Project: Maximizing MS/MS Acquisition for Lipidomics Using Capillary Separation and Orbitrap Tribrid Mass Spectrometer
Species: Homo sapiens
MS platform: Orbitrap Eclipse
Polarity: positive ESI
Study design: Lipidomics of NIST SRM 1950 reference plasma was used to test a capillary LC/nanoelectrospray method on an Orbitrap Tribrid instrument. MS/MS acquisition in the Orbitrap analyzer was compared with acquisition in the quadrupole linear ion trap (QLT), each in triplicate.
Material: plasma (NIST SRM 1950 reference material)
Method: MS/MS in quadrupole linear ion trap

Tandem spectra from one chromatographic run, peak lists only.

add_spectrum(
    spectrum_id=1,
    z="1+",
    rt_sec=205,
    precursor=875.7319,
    mz_values=[172.0941, 449.3210, 449.6851, 465.2680, 631.4471, 639.2810, 642.9260, 694.3930, 724.0620, 736.1060],
    intensity_values=[8, 100, 52, 15, 9, 10, 8, 9, 11, 10]
)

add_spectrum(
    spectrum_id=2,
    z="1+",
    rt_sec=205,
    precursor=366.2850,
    mz_values=[58.9860, 81.0160, 101.0670, 115.0531, 149.0231, 157.1420, 233.8181, 284.2780, 291.9120, 349.3570],
    intensity_values=[33, 20, 100, 29, 24, 29, 23, 23, 18, 19]
)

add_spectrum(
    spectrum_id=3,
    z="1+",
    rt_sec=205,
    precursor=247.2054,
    mz_values=[44.9800, 54.9410, 56.8900, 69.0031, 95.0130, 121.0730, 145.0980, 148.9300, 224.0760, 229.1230],
    intensity_values=[41, 44, 41, 44, 48, 40, 57, 52, 97, 100]
)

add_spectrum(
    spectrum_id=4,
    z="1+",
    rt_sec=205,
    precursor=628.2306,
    mz_values=[149.1090, 150.1760, 221.0761, 223.0811, 225.0680, 239.0001, 240.8500, 285.1150, 295.0230, 298.9880],
    intensity_values=[24, 32, 29, 37, 100, 23, 27, 23, 26, 42]
)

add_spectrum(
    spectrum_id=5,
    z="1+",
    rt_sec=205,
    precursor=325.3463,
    mz_values=[56.9700, 71.0530, 83.1120, 85.0740, 109.0061, 135.0671, 139.0711, 211.0290, 261.2610, 307.2121],
    intensity_values=[86, 89, 71, 100, 54, 45, 38, 44, 38, 54]
)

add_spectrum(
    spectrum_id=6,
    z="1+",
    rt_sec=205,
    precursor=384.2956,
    mz_values=[56.9040, 58.9750, 71.0070, 72.0941, 117.0720, 175.1450, 322.1900, 328.1360, 356.2180, 366.0370],
    intensity_values=[25, 100, 10, 12, 30, 12, 12, 15, 12, 9]
)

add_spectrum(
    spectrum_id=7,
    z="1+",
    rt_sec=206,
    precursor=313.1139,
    mz_values=[81.0651, 91.0621, 92.0891, 99.0490, 148.9880, 149.9630, 225.1120],
    intensity_values=[25, 100, 53, 5, 38, 25, 58]
)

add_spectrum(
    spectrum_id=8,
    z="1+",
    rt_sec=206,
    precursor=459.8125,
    mz_values=[91.0141, 148.9370, 167.0181, 224.9870, 225.9181, 239.1930, 240.0851, 296.0210, 298.9340, 300.0680],
    intensity_values=[49, 70, 95, 75, 66, 90, 66, 42, 42, 100]
)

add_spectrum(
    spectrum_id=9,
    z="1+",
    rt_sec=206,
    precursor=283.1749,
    mz_values=[88.0711, 142.1131],
    intensity_values=[37, 100]
)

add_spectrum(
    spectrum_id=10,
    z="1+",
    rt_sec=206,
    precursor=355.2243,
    mz_values=[57.0010, 72.9810, 91.0940, 268.7770, 269.1180, 284.9790, 337.0390],
    intensity_values=[5, 60, 62, 10, 7, 100, 4]
)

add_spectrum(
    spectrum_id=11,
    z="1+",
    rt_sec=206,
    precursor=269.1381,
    mz_values=[55.9050, 71.0320, 94.9761, 98.1200, 99.0061, 100.0760, 150.9931, 158.0871, 204.1100, 216.9901],
    intensity_values=[15, 25, 13, 14, 100, 77, 14, 40, 11, 11]
)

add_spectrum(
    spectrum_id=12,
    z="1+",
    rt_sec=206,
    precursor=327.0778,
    mz_values=[57.0050, 71.0500, 72.9880, 98.9530, 153.9550, 221.0760, 225.0070, 230.0511, 233.9801, 239.0540],
    intensity_values=[14, 6, 6, 34, 6, 100, 48, 10, 7, 93]
)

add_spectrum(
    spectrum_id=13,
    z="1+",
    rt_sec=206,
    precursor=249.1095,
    mz_values=[57.0250, 58.9440, 95.1030, 109.0860, 118.0571, 123.0750, 136.9600, 160.9890, 188.9991, 193.0500],
    intensity_values=[31, 22, 22, 28, 52, 16, 23, 95, 15, 100]
)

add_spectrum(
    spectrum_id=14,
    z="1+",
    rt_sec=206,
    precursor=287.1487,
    mz_values=[62.9870, 68.9740, 99.0171, 111.0000, 124.9601, 161.9470, 163.0930, 175.0531, 229.0171, 269.0251],
    intensity_values=[23, 68, 100, 90, 28, 36, 36, 23, 34, 54]
)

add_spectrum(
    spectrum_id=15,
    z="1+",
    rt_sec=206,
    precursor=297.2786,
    mz_values=[54.9130, 56.9540, 69.0170, 81.1080, 83.0940, 91.0671, 225.0060, 226.0220, 227.0421, 228.9671],
    intensity_values=[26, 22, 16, 13, 16, 20, 35, 21, 100, 13]
)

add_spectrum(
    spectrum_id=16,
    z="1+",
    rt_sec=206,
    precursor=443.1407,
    mz_values=[57.0261, 71.0300, 121.1510, 139.0580, 185.0921, 203.0831],
    intensity_values=[7, 10, 4, 12, 25, 100]
)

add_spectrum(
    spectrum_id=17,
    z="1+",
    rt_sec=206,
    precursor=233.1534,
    mz_values=[56.9700, 58.9221, 68.9720, 81.0970, 95.0841, 105.0750, 108.9820, 119.0220, 175.0411, 190.9710],
    intensity_values=[100, 81, 38, 39, 46, 45, 45, 46, 37, 68]
)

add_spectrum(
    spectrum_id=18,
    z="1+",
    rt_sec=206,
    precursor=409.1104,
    mz_values=[56.9000, 101.0160, 120.9330, 136.8471, 139.0070, 191.1300, 229.0270, 271.0840, 349.0781, 373.2690],
    intensity_values=[14, 15, 14, 7, 7, 10, 100, 86, 17, 7]
)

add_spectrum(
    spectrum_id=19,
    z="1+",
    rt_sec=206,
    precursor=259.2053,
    mz_values=[55.0240, 56.9250, 100.9380, 110.9580, 129.0011, 147.1070, 156.9351, 159.0440, 212.9550, 214.9540],
    intensity_values=[64, 51, 100, 68, 76, 91, 57, 68, 59, 96]
)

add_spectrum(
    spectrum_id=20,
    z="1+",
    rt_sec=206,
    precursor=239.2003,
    mz_values=[56.8920, 73.0140, 89.0300, 91.0611, 95.0940, 104.9311, 109.1351, 123.0450, 163.0791, 221.1091],
    intensity_values=[27, 38, 28, 53, 18, 51, 16, 20, 17, 100]
)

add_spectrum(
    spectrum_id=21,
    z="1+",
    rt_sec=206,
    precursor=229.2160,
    mz_values=[54.9190, 69.0620, 88.1180, 95.0760, 99.9830, 108.0161, 109.0480, 114.0400, 115.0930, 150.9551],
    intensity_values=[15, 22, 14, 15, 100, 82, 13, 13, 11, 11]
)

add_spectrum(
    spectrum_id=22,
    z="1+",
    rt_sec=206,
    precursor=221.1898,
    mz_values=[57.0290, 73.0161, 91.0110, 95.0551, 105.1140, 137.0661, 143.0161, 161.0880, 179.0440],
    intensity_values=[5, 91, 100, 24, 7, 6, 7, 6, 5]
)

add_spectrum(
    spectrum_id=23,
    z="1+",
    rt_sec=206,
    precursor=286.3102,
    mz_values=[56.9820, 83.1010, 84.9931, 125.1291, 131.1320, 145.0390, 159.9510, 173.1700, 216.8611, 219.0061],
    intensity_values=[100, 33, 30, 31, 19, 18, 19, 50, 46, 57]
)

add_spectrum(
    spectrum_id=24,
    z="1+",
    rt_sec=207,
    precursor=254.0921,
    mz_values=[69.0501, 93.0280, 95.0380, 105.1141, 109.1430, 159.0970, 161.0641, 197.1430, 198.0500, 237.1611],
    intensity_values=[65, 52, 100, 69, 59, 55, 82, 45, 56, 49]
)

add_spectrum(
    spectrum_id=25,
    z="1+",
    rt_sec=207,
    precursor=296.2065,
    mz_values=[56.9950, 72.9830, 74.0350, 87.0960, 90.9160, 92.0241, 225.0420, 226.0941, 226.7891, 228.1010],
    intensity_values=[7, 20, 7, 12, 25, 7, 46, 100, 8, 11]
)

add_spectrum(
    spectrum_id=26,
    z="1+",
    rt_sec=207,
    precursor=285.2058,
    mz_values=[56.9380, 71.0911, 99.0960, 142.1390, 143.0060, 144.0340, 159.9151, 160.9370, 216.0120, 268.8960],
    intensity_values=[100, 42, 88, 53, 55, 57, 92, 37, 50, 61]
)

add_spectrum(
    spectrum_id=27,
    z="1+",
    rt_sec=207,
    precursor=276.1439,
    mz_values=[56.9500, 99.0000, 181.0601, 201.0710, 204.0081, 220.1191, 221.9750, 231.2510, 258.2090, 259.1371],
    intensity_values=[39, 100, 18, 25, 67, 15, 33, 17, 18, 26]
)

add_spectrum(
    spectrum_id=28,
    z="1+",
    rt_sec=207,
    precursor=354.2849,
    mz_values=[56.9430, 87.0421, 100.0861, 111.1030, 137.9570, 203.1901, 237.0551, 282.1710, 295.0591, 301.8911],
    intensity_values=[24, 100, 26, 26, 14, 19, 13, 13, 17, 14]
)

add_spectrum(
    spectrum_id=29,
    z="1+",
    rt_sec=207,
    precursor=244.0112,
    mz_values=[54.9641, 72.9250, 83.0461, 84.9380, 111.9530, 129.9620, 141.9620, 157.9171, 160.0201, 216.0150],
    intensity_values=[76, 23, 100, 8, 10, 7, 5, 5, 30, 13]
)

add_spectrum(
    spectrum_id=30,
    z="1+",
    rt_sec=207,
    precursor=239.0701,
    mz_values=[57.0210, 58.9650, 73.0260, 81.0520, 89.0230, 91.1070, 104.9440, 123.0360, 133.0740, 221.0851],
    intensity_values=[26, 18, 32, 17, 62, 52, 46, 33, 18, 100]
)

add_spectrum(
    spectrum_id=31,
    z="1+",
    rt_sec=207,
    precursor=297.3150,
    mz_values=[54.9590, 56.9590, 68.9970, 72.9870, 81.0301, 83.1070, 91.0051, 97.1070, 225.0890, 226.9521],
    intensity_values=[26, 33, 15, 23, 19, 13, 21, 14, 28, 100]
)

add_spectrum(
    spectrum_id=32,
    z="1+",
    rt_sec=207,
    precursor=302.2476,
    mz_values=[54.9080, 56.9480, 71.0981, 99.0110, 102.0550, 141.0800, 163.1560, 202.1721, 213.0910, 266.9771],
    intensity_values=[10, 6, 8, 100, 7, 9, 7, 5, 14, 5]
)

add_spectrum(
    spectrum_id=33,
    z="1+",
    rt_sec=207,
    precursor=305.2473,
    mz_values=[69.0441, 70.9801, 83.0940, 99.0340, 111.1011, 113.1310, 117.0781, 142.0880, 199.1511],
    intensity_values=[41, 5, 6, 11, 100, 22, 10, 4, 4]
)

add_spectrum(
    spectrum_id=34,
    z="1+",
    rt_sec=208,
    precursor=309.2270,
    mz_values=[56.9610, 69.0210, 83.0950, 90.9911, 221.0361, 225.0780, 226.9630, 238.9640],
    intensity_values=[7, 5, 6, 21, 89, 35, 8, 100]
)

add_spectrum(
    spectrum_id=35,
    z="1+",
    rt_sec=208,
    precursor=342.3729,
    mz_values=[54.9540, 56.9300, 71.0171, 73.0340, 85.0860, 91.0031, 97.0410, 98.9721, 100.0100, 240.0161],
    intensity_values=[27, 75, 33, 52, 31, 73, 27, 100, 63, 22]
)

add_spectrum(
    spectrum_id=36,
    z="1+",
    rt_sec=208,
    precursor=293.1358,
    mz_values=[57.0341, 58.9570, 68.9130, 95.1110, 101.0940, 123.1230, 149.0390, 163.1060, 237.1401, 275.2580],
    intensity_values=[14, 19, 10, 10, 100, 14, 27, 7, 12, 6]
)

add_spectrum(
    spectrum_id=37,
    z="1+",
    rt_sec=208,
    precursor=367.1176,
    mz_values=[56.8950, 85.0830, 101.1110, 135.0090, 197.0631, 213.1590, 226.0271, 243.9961, 292.8321, 349.1541],
    intensity_values=[21, 30, 18, 12, 15, 12, 74, 100, 17, 24]
)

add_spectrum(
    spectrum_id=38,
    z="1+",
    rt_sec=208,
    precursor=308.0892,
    mz_values=[56.9370, 58.9570, 73.0120, 95.0901, 101.0160, 115.0161, 121.0310, 176.0861, 214.0790, 249.0061],
    intensity_values=[39, 49, 26, 26, 100, 41, 75, 15, 34, 48]
)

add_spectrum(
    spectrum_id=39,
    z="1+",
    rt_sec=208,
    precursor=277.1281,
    mz_values=[57.9901, 59.9720, 123.0281, 136.9371, 158.0080, 190.1341, 204.0881, 219.0930, 221.9750, 236.1880],
    intensity_values=[9, 100, 8, 12, 14, 13, 11, 12, 20, 24]
)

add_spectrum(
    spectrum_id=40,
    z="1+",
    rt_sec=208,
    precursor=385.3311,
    mz_values=[91.0720, 98.9490, 149.0240, 166.9890, 221.0670, 225.1021, 227.0470, 239.1030, 295.0291, 299.0110],
    intensity_values=[33, 21, 19, 19, 40, 100, 14, 56, 16, 32]
)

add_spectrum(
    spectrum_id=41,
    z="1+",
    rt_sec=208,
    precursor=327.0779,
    mz_values=[99.0301, 174.9450, 177.0090, 222.1370, 240.1061],
    intensity_values=[100, 10, 5, 5, 7]
)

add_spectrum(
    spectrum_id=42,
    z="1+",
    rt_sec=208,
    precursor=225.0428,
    mz_values=[54.9470, 73.0270, 83.0171, 123.1120, 209.1790],
    intensity_values=[100, 18, 53, 5, 8]
)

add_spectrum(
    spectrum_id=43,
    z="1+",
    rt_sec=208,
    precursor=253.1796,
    mz_values=[54.9780, 57.0011, 69.0731, 70.9790, 83.0571, 85.0741, 98.9361, 109.0460, 135.1100, 137.0511],
    intensity_values=[74, 100, 77, 44, 95, 42, 47, 41, 43, 46]
)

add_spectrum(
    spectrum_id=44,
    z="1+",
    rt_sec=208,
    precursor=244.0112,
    mz_values=[54.9351, 68.9460, 97.0550, 99.0780, 109.0960, 111.0481, 115.0890, 147.0021, 161.9350, 217.8940],
    intensity_values=[15, 34, 11, 13, 12, 16, 100, 10, 41, 20]
)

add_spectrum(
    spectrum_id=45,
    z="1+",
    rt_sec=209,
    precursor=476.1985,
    mz_values=[222.0571, 223.0150, 224.0640, 227.0470, 227.9630, 240.1440, 241.0730, 242.0620, 302.0720, 371.9750],
    intensity_values=[58, 61, 42, 100, 58, 66, 45, 44, 60, 74]
)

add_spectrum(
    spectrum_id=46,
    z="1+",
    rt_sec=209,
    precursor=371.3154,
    mz_values=[73.0790, 91.0010, 93.0170, 111.0321, 129.0380, 285.0160, 286.9960, 355.0551, 356.9620, 357.3740],
    intensity_values=[100, 91, 31, 26, 56, 33, 97, 40, 30, 27]
)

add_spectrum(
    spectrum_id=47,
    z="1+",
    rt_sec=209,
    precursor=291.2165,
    mz_values=[56.9071, 58.9320, 70.9831, 89.1211, 104.9241, 121.0001, 193.1011, 196.9950, 231.1450, 255.0360],
    intensity_values=[42, 24, 13, 15, 20, 100, 17, 61, 13, 21]
)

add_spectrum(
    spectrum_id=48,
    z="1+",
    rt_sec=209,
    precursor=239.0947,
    mz_values=[73.0130, 73.9710, 90.9820, 92.0440, 95.0480, 102.9461, 135.0830, 158.0570, 211.9650, 222.0961],
    intensity_values=[61, 19, 20, 25, 25, 18, 18, 20, 21, 100]
)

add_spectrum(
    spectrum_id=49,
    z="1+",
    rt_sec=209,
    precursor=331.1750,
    mz_values=[54.9920, 56.9931, 91.0701, 92.0440, 98.9940, 107.9570, 149.0761, 177.0531, 215.0480, 238.0141],
    intensity_values=[7, 5, 10, 9, 100, 47, 9, 10, 5, 5]
)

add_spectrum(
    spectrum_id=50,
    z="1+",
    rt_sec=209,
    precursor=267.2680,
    mz_values=[81.1040, 83.1101, 84.9430, 97.1000, 98.9731, 109.0801, 123.1300, 149.1000, 231.1200, 249.1310],
    intensity_values=[59, 40, 66, 37, 83, 66, 37, 51, 40, 100]
)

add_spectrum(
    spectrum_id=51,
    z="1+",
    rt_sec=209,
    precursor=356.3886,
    mz_values=[56.8980, 71.0360, 72.9860, 91.0151, 92.0460, 249.1510, 270.0350, 284.8820, 286.0030, 303.2490],
    intensity_values=[42, 33, 55, 73, 37, 48, 34, 26, 100, 29]
)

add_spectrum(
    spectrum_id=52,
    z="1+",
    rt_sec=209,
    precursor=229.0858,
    mz_values=[54.9921, 68.9721, 83.0520, 88.0800, 100.0820, 107.9800, 109.0370, 114.0731, 114.9650, 151.0471],
    intensity_values=[19, 27, 10, 15, 100, 89, 9, 18, 11, 10]
)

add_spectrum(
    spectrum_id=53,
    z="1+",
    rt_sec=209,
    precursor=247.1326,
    mz_values=[54.9821, 57.0460, 73.0261, 115.0461, 116.1190, 135.0021, 149.0080, 219.0910, 224.0680, 229.0600],
    intensity_values=[21, 30, 20, 29, 20, 23, 26, 24, 100, 71]
)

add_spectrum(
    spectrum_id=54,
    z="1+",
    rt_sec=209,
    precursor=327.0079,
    mz_values=[69.0030, 72.9240, 91.0041, 98.9220, 170.9511, 221.0720, 224.9581, 233.8201, 239.0760],
    intensity_values=[4, 6, 8, 46, 5, 81, 22, 5, 100]
)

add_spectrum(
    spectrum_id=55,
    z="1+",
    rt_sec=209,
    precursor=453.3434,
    mz_values=[100.0331, 166.1400, 201.0840, 209.1921, 210.2171, 244.1970, 267.7480, 327.2891, 397.3380, 435.2390],
    intensity_values=[22, 29, 24, 26, 21, 27, 25, 36, 27, 100]
)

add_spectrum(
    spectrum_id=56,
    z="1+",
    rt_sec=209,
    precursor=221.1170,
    mz_values=[72.9881, 74.0571, 81.0140, 86.9720, 91.0920, 92.0660, 94.9950, 105.0740, 106.0751, 204.0251],
    intensity_values=[36, 17, 5, 6, 100, 59, 7, 5, 6, 51]
)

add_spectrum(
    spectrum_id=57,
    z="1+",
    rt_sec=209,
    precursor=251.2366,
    mz_values=[56.9821, 58.9481, 95.0701, 98.8740, 105.0561, 120.0640, 148.9771, 152.9180, 163.1330, 233.1630],
    intensity_values=[9, 100, 12, 21, 5, 6, 35, 9, 5, 10]
)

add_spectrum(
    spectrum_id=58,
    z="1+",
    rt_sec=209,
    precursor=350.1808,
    mz_values=[99.1090, 100.0080, 105.0000, 133.0311, 147.1720, 171.0940, 184.1710, 202.1230, 266.2260, 272.0360],
    intensity_values=[100, 16, 26, 71, 25, 92, 26, 16, 16, 21]
)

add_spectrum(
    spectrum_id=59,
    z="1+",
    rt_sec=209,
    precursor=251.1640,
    mz_values=[56.9470, 58.8911, 59.9671, 101.0900, 149.0061, 149.9900, 196.0260, 224.2430, 234.1410, 234.9900],
    intensity_values=[44, 100, 40, 46, 25, 39, 49, 28, 44, 31]
)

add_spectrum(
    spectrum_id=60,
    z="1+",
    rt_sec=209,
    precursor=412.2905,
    mz_values=[56.9750, 58.9560, 70.9990, 72.0690, 87.0390, 100.0341, 111.0521, 210.0911, 325.2310, 394.2710],
    intensity_values=[69, 100, 35, 29, 76, 47, 49, 55, 31, 27]
)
